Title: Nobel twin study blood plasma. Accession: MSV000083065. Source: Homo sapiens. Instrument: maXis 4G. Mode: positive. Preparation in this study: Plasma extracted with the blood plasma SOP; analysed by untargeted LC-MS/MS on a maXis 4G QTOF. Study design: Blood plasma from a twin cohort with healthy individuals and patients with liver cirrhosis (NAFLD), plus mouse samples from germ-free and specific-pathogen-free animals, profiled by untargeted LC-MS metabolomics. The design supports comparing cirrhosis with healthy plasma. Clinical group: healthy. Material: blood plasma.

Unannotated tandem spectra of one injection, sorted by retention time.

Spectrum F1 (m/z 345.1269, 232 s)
strong (>30%): 178.0323 195.0598 345.1277
medium (5-30%): 121.0696 150.0359 176.0691 179.0335 192.1008 196.0603 220.0981 328.0982
weak (<5%): 91.0530 105.1055 118.0646 119.0704 135.0440 149.0599 150.0157 152.0503 164.0738 165.0929 169.0693 177.0437 180.0273 197.0582 210.1161 221.1039 225.0620 234.0237 241.0517 260.9431 272.0977 284.0731 305.0503 321.1189 329.1100

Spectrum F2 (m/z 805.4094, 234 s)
strong (>30%): 159.0916 805.4099
medium (5-30%): 130.0689 170.0610 170.0939 173.1313 183.0893 201.1225 214.0763 216.1030 228.1017 246.1918 288.1316 312.1310 316.1289 352.1617 385.1523 403.1655 474.1975 490.2792 533.2372 561.2335 628.3284 629.2797 657.3181 674.3090 675.3281 787.4023
weak (<5%): 115.0551 225.0965 246.1049 299.0939 317.1344 368.0874 429.1804 452.2092

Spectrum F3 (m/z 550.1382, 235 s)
strong (>30%): 180.0489
medium (5-30%): 115.9598 152.0499 178.0311 181.0537 182.0496 196.0447 296.0786 297.0603 314.0864 315.0892 332.0948 374.1089 434.2839 498.4927 526.9935 547.2469 547.7545
weak (<5%): 83.0225 109.0108 138.0438 158.0612 160.0725 194.0259 202.1095 205.0511 233.1381 241.0571 243.0494 268.0742 269.0588 295.1569 330.9653 428.6936 456.7068 537.0063

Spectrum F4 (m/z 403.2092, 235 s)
strong (>30%): 86.0976 132.1016 159.0928 178.0334
medium (5-30%): 87.1018 118.0845 124.0384 130.0660 132.0801 141.0570 150.0333 156.0776 166.9823 168.0806 175.8775 176.0404 194.0338 207.0324 219.0891 233.0868 239.1322 246.9908 288.9843 290.9059 303.0699 309.1867 311.1257 316.1387 321.0695 323.1120 338.9905 360.8825 366.9884 367.9326 371.1252 385.1870

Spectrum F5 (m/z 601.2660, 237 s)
strong (>30%): 255.1137 285.1238 301.1203 601.2708
medium (5-30%): 136.0753 212.0938 224.1082 225.1024 227.1172 228.1196 239.1209 240.0948 256.1151 257.1241 267.1113 283.1104 286.1246 299.1381 300.1523 301.1483 302.1211 411.1559
weak (<5%): 187.0909 211.0875 213.1050 226.1097 238.0838 241.1269 256.2309 266.1163 284.1269 285.0907 287.1329 302.1603 351.1304 452.6628

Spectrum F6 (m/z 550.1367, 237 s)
strong (>30%): 180.0471
medium (5-30%): 117.0580 118.0633 136.0186 170.0628 178.0326 181.0509 182.0424 194.0262 196.0454 218.1820 286.0904 296.0731 314.0832 315.0904 374.1064 494.9960
weak (<5%): 113.0277 150.0344 152.0525 162.0334 202.0375 207.0388 229.0480 254.9593 255.2036 297.0764 301.1509 316.0962 392.9142 493.0462 498.4930 507.5093 537.0032 547.7661 547.8049

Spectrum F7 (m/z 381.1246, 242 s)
strong (>30%): 381.1205
medium (5-30%): 101.0609 128.0647 144.9790 146.0634 149.0111 159.1204 163.9100 165.0787 165.9752 166.9819 179.1087 200.0470 213.0102 216.1170 229.9233 231.1578 242.1270 248.0043 258.1430 258.7530 261.8327 278.0248 280.0112 282.0076 284.2419 295.1944 324.0603 333.0240 336.1543 337.0734 337.2055 339.1127 352.0883 378.8676 379.2164

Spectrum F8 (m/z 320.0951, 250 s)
strong (>30%): 203.0512 320.0968
medium (5-30%): 85.1020 88.0415 101.0291 132.0574 141.0693 142.0781 153.0164 154.0807 166.0866 171.0295 172.0340 173.0505 180.0810 185.0389 185.1213 186.0325 187.0549 188.0288 191.1142 196.0807 209.9545 213.0090 213.1014 214.0479 222.0964 231.0536 233.0645 240.1024 250.1515 257.1053 274.0908 276.1067 283.0208 283.1015

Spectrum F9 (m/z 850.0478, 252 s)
strong (>30%): 808.0063
medium (5-30%): 80.9452 110.0689 147.1214 155.0808 192.8752 215.0049 227.9235 236.9568 245.9341 248.9133 269.9362 274.9036 282.2134 290.1006 312.8992 320.9202 328.9695 340.9065 350.0027 382.8254 415.9409 423.9432 448.2127 451.1939 471.9550 502.2612 519.9075 580.4398 674.9377 678.9510 712.7394 756.9501 807.8737 808.9395 809.0090

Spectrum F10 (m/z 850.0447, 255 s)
strong (>30%): 808.0056
medium (5-30%): 110.0697 195.1006 246.0777 248.9912 258.9597 261.1091 263.9534 266.9753 269.1794 299.1353 315.2389 316.8463 322.9431 333.1863 341.0899 342.9240 355.1298 383.8519 462.0319 479.5669 500.3729 505.9442 513.0192 543.9612 565.9472 587.5177 618.2688 663.3057 709.1711 753.4189 763.1432 763.5166 792.3109 808.9993 850.0450

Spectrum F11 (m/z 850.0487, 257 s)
strong (>30%): 808.0002 850.0412
medium (5-30%): 104.1116 155.9834 173.9874 185.0537 222.0150 228.9124 243.9462 245.9355 274.1000 319.9274 355.0798 374.0481 421.9947 424.0760 451.2908 456.0123 507.9017 523.9445 549.8737 572.1805 613.6045 621.8371 627.9976 655.1151 675.9597 676.7729 687.6879 693.9941 694.4733 714.4183 734.1330 809.0070 810.1368 848.4171

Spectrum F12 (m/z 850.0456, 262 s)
strong (>30%): 807.9976
medium (5-30%): 149.0766 170.0889 227.9341 245.0687 270.0818 279.1196 299.1380 319.9371 328.1625 375.1555 441.9805 452.9071 457.0348 459.9982 493.0287 502.0086 524.2307 536.0383 546.9586 583.3496 585.2312 610.3655 612.5549 633.8334 668.8412 688.1646 701.1428 720.1896 726.0430 730.8096 766.7056 770.3185 809.0001 813.1299 831.7643

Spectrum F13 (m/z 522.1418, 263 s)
strong (>30%): 178.0324 196.0436 346.1105 349.2389
medium (5-30%): 143.1108 150.0361 161.0941 166.0158 180.0477 197.0490 197.1279 198.0391 207.1210 254.2056 255.2122 267.1729 268.8668 271.2137 289.1767 293.0987 295.2138 301.2184 328.1015 331.2306 347.1166 351.0419 361.1156 367.9362 402.0802 415.2484 453.9434 480.9754 484.0421 485.3121 507.5014 508.5073

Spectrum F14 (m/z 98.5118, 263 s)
strong (>30%): 87.0036 96.0082
medium (5-30%): 89.9412 95.0243

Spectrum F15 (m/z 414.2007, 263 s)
strong (>30%): 299.1385
medium (5-30%): 225.1039 240.1272 300.1412 301.1473
weak (<5%): 81.0691 109.0284 120.0802 149.1331 159.0252 183.0947 185.0006 196.1109 197.1082 211.1183 212.1276 224.1095 227.1169 229.1316 239.1178 271.1431 274.1154 277.9324 284.0154 284.1116 288.9362 296.1446 297.1155 346.8707 355.1327 362.0297 372.9019 383.1763 397.1384 400.4687 412.1738

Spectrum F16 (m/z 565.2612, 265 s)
strong (>30%): 227.0966 344.1873 389.2263 391.2189
medium (5-30%): 86.0980 101.0719 115.0354 120.0710 132.0818 142.9382 171.1147 175.0942 188.1079 201.8391 205.0914 226.9560 237.1107 277.9091 281.8517 282.0654 291.0909 311.9237 316.1024 326.1734 343.1938 345.9818 355.6595 375.1246 388.2231 391.6912 430.0601 454.9858 456.2536 472.2178 499.1791 521.8055

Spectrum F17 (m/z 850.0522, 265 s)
strong (>30%): 807.9423 807.9982
medium (5-30%): 158.1071 159.0899 165.1235 192.9795 193.0159 197.0815 211.1317 213.0602 213.0875 214.1203 214.9147 228.9096 241.0808 316.0421 329.1601 331.1758 343.9472 350.9588 391.9764 477.8735 543.9543 560.4133 574.8682 590.1681 606.0817 669.5519 675.9700 684.1656 716.9789 751.2695 770.2339 808.9909 809.0135 822.9021

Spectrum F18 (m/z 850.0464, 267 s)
strong (>30%): 808.0005
medium (5-30%): 183.1146 185.9514 214.1179 229.1219 230.1138 243.9412 268.8301 284.1183 297.9408 316.9246 342.9406 359.2469 359.9410 362.1609 363.2270 380.0969 404.9059 428.0718 432.0147 449.9473 478.0141 522.2288 540.1098 566.8165 641.7733 655.9815 675.9755 682.0123 692.1993 745.0297 774.9722 778.9647 809.0131 820.0071 827.9545

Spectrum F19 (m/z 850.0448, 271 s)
strong (>30%): 807.9948 809.0229
medium (5-30%): 104.9921 131.0825 183.9530 227.0910 236.9662 238.9677 240.1262 257.7675 269.0952 269.1399 278.0786 282.1154 287.1361 289.0897 301.0045 310.0787 324.8897 329.0100 345.1526 362.1405 371.1374 390.0383 430.8419 464.0403 524.0968 587.0598 599.2715 616.3994 627.0073 628.2290 649.6732 778.1007 797.6124 810.0136

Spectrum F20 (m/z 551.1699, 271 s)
strong (>30%): 178.0324
medium (5-30%): 136.0197 150.0405 179.0336 180.0255 225.0699 359.1504 375.1449 452.2812 470.9820 498.4929
weak (<5%): 107.0467 121.0665 123.1167 129.0993 133.1012 137.0250 145.0997 150.0599 197.8354 202.1138 231.9893 256.2167 272.0646 290.0207 296.0656 297.0330 362.1302 376.1292 401.1542 406.3213 435.7778 466.3791 509.3464 519.5188 543.2321

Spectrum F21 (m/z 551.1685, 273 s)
strong (>30%): 178.0330 375.1339 551.1678
medium (5-30%): 111.0071 115.9610 121.0668 152.0370 164.0167 173.0959 183.0354 185.1317 191.0633 209.0695 229.9219 289.2126 302.2168 306.1533 312.9665 345.0258 359.1405 377.1387 394.0349 448.9529 449.1129 452.2714 453.2868 480.1493 482.4991 502.1988 503.2029 507.4973 508.0070 526.9967 527.4897 528.2267 534.6827

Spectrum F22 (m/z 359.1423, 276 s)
strong (>30%): 178.0322 359.1416
medium (5-30%): 150.0371 179.0334 209.0732 234.1102 284.0729 328.1049
weak (<5%): 95.0096 109.0076 116.0475 120.0126 121.1013 136.0204 152.0229 153.0901 161.0023 177.9871 178.1295 180.0248 182.0807 190.8852 192.0427 193.9952 210.0874 220.0542 220.9610 222.0192 226.1301 235.1109 278.1159 292.9614 299.9870 329.1028 339.2235 341.1518

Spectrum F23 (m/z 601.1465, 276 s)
strong (>30%): 381.1252 425.1119 601.1420
medium (5-30%): 132.0927 154.0464 168.0669 176.0902 178.0374 179.9809 191.0636 193.0997 213.0062 216.0762 226.1120 229.1349 246.9824 254.8991 273.2165 284.1138 299.1300 304.1388 325.2198 373.0239 382.1313 409.1471 424.1781 426.1176 427.1093 428.1341 437.5279 518.1390 549.1906 567.1780 585.3496 599.2529 599.3052

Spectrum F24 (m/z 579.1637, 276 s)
strong (>30%): 178.0318 359.1429
medium (5-30%): 150.0372 179.0355 209.0742 234.1114 360.1466 361.1431
weak (<5%): 93.0719 113.0217 149.0577 150.0023 151.0405 180.0283 192.0501 195.0143 199.1121 206.1169 220.0299 232.9752 253.1362 256.0896 284.0702 317.1512 327.1327 328.1006 341.1267 362.1476 435.6778 441.1339 509.1818 528.6450 531.1080 534.9803 535.1807 562.3223

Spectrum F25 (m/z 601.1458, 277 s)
strong (>30%): 381.1251 425.1161
medium (5-30%): 178.0328 179.0333 191.0658 241.1208 255.1167 301.1186 360.1484 361.1541 382.1278 383.1222 426.1175 601.1447
weak (<5%): 159.1137 161.1331 184.0739 186.0864 200.0458 204.0840 224.0152 231.0447 255.2215 258.0501 312.0882 324.0627 359.1354 378.1095 410.5032 425.1761 427.1118 433.0934 469.1230 486.2786 547.4636 599.2853

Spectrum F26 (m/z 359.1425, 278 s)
strong (>30%): 178.0320 359.1441
medium (5-30%): 150.0368 179.0363 209.0749 215.1152 234.1102 328.0988
weak (<5%): 86.0629 138.0136 152.0300 153.1223 175.0859 180.0260 181.0363 183.0606 207.0612 210.0729 218.0988 235.1209 241.1312 254.9425 255.9843 256.0723 260.9846 268.0804 269.1134 273.0721 277.1752 284.0706 329.1048 330.1017 339.2263 341.0324 341.1409 357.2457

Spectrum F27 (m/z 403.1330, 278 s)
strong (>30%): 178.0328 359.1445
medium (5-30%): 123.1164 150.0351 179.0294 180.0334 209.0755 289.2244 328.0977 401.1544
weak (<5%): 133.1023 159.0767 161.0223 172.0766 174.0813 178.9947 191.0422 192.0413 201.0503 205.1002 235.1082 259.1164 266.9668 279.1353 284.0712 287.0689 310.0285 312.1059 315.0416 326.8977 337.9961 345.1216 357.1748 360.1386 384.7335 401.3431

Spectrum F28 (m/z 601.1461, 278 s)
strong (>30%): 381.1259 425.1157
medium (5-30%): 178.0321 234.1085 270.1364 279.0949 285.1271 299.1398 313.1498 315.9198 361.1479 382.1335 383.1302 408.1551 424.1977 426.1232 427.1109 599.2444 599.2744 601.1407
weak (<5%): 134.0937 150.0382 191.0643 198.0779 204.0572 227.1109 286.0723 302.1552 311.0354 312.9443 313.9985 359.1482 378.1130 385.0988 461.1604 598.2739

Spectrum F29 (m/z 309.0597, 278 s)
strong (>30%): 81.0725 82.0727 85.0302 102.0916 107.0485 115.0335 123.1136 128.9778 144.0992 161.1325 178.0321 179.1069 189.1138 199.0528 202.1080 208.0520 209.0749 216.1209 218.0649 229.1599 233.0005 235.0689 238.1088 249.0846 255.0851 255.1577 265.0682 265.1725 266.9260 268.1268 275.0698 286.8946 299.1382 304.0373
medium (5-30%): 146.0602 146.9954

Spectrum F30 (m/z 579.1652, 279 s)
strong (>30%): 178.0329 359.1431
medium (5-30%): 135.1156 148.1257 150.0392 177.0351 178.0066 179.0340 183.0650 195.0972 200.0186 209.0744 215.0344 225.1398 239.1344 268.0857 276.9725 286.0788 328.0934 328.8036 333.1360 353.1861 360.1161 360.1507 417.2065 441.1376 496.0087 533.1097 536.1699 537.1807
weak (<5%): 110.0722 141.0164 203.1004 228.9012 317.0670 361.1413

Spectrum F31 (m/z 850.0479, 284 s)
strong (>30%): 808.0005
medium (5-30%): 118.9731 139.1149 164.9020 186.1189 187.0829 189.0410 225.9312 232.9149 238.1169 245.9328 258.9769 274.1581 296.9325 318.9249 329.9992 341.0569 375.1578 407.9605 421.0948 426.9365 430.8710 451.9625 489.5007 563.8300 566.9461 587.0694 600.2606 609.2642 670.9210 673.1662 675.9752 707.0004 787.8229 807.8896 808.9966

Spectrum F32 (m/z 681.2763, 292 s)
strong (>30%): 299.1407 429.1631
medium (5-30%): 84.0780 120.0427 192.0831 194.0933 199.1129 210.0885 210.1088 220.1279 225.0984 239.1157 268.1130 271.1471 284.1197 285.1268 289.0895 294.1165 300.1413 301.1439 317.1147 325.1522 333.1626 366.1548 369.1432 396.7236 411.1624 430.1694 491.2860 531.2180 597.9505 609.2427 616.2427 649.2448 679.1668 681.2808

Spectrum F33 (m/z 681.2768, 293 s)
strong (>30%): 299.1407 429.1691
medium (5-30%): 152.1063 166.0859 172.1108 198.0825 208.0753 225.0929 243.1274 247.1124 249.1613 269.1364 270.0932 271.1407 281.0808 286.2634 300.1449 313.1187 321.2062 329.2410 331.1283 353.1387 361.0753 369.1449 406.2007 425.9168 430.1721 450.3932 477.1717 485.9084 489.2421 516.8873 586.0315 613.2212 655.7456 681.2822

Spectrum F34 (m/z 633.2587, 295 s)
strong (>30%): 271.1076 345.1431 401.3064 402.3074 419.3116 577.3288
medium (5-30%): 87.0449 141.0213 159.1189 163.1385 180.1094 212.9091 213.1348 226.1158 228.1812 241.0975 243.1215 255.2134 281.2340 286.2569 287.0934 291.1392 307.2417 313.1104 346.0999 346.1439 383.2955 384.2932 403.3264 427.1478 437.3269 455.3432 532.1798 595.3488 603.1752 614.3376

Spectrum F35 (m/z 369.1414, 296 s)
strong (>30%): 326.1709 337.1168 369.1364
medium (5-30%): 77.0042 99.0383 110.9764 111.0764 137.0112 143.0992 155.0638 161.0964 163.0790 167.0743 195.0994 200.1015 217.1583 240.0888 241.9955 248.2512 252.9350 253.0579 253.1315 256.2172 257.0076 261.1346 279.1182 280.0020 297.1180 297.1908 307.2150 311.1978 317.0735 338.1249 343.0726 347.1555 356.2184

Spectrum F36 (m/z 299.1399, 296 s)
strong (>30%): 299.1426
medium (5-30%): 97.0657 102.0487 105.0697 123.1199 125.0360 136.0742 142.0361 149.9836 158.0979 161.0208 161.1396 162.1055 165.0532 179.0717 185.1202 192.0733 193.0746 193.1389 197.1057 201.1262 206.8344 211.1227 223.0870 233.9972 239.1243 253.1319 255.1533 259.1165 261.1027 267.1198 273.1010 274.0133 279.1541 280.8404 281.0410

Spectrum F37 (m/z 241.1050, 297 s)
strong (>30%): 241.1035
medium (5-30%): 121.0959 132.9773 141.9550 149.1289 153.0927 159.9718 161.0930 175.0594 181.0798 181.9875 183.1307 185.1113 186.9883 195.1406 196.9760 197.1403 217.0702 221.0362 229.0421

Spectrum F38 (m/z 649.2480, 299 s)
strong (>30%): 271.1028 283.1058 299.1383 313.1161 325.1158 514.1830 647.2751
medium (5-30%): 162.0861 178.9256 205.0950 212.1126 237.1028 238.1102 243.1091 253.0939 254.1001 255.1061 255.1435 267.1134 273.1222 281.1252 282.1348 301.1346 306.9523 307.1167 325.9351 326.1257 329.1115 375.1617 444.5102 453.2714 515.2104 528.7740 581.2149 629.2676 631.2424

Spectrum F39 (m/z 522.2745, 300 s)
strong (>30%): 328.2293 329.2251
medium (5-30%): 79.0554 87.0275 131.0698 136.0608 148.0278 156.1743 167.0909 178.1623 197.0471 197.0652 207.0808 224.2368 229.9192 233.1270 237.0372 269.2330 283.2193 313.2187 314.1716 320.0448 323.2359 328.1646 330.2111 365.0101 385.0104 387.9699 398.4087 456.2165 457.1366 486.9795 498.4932 507.5107 508.2937 519.4485

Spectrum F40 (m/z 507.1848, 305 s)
strong (>30%): 255.2093 343.1412 443.1410
medium (5-30%): 111.0834 145.0681 156.1002 172.9421 175.1577 177.9554 184.1214 190.9509 204.0882 205.0111 209.0751 215.9332 217.1398 234.9453 240.9712 243.0090 252.9588 262.0447 299.2438 321.1783 327.1599 329.1764 331.1913 332.1869 338.1445 363.1921 407.1204 442.1049 459.1141 467.1678 484.1507 485.1660 502.1729
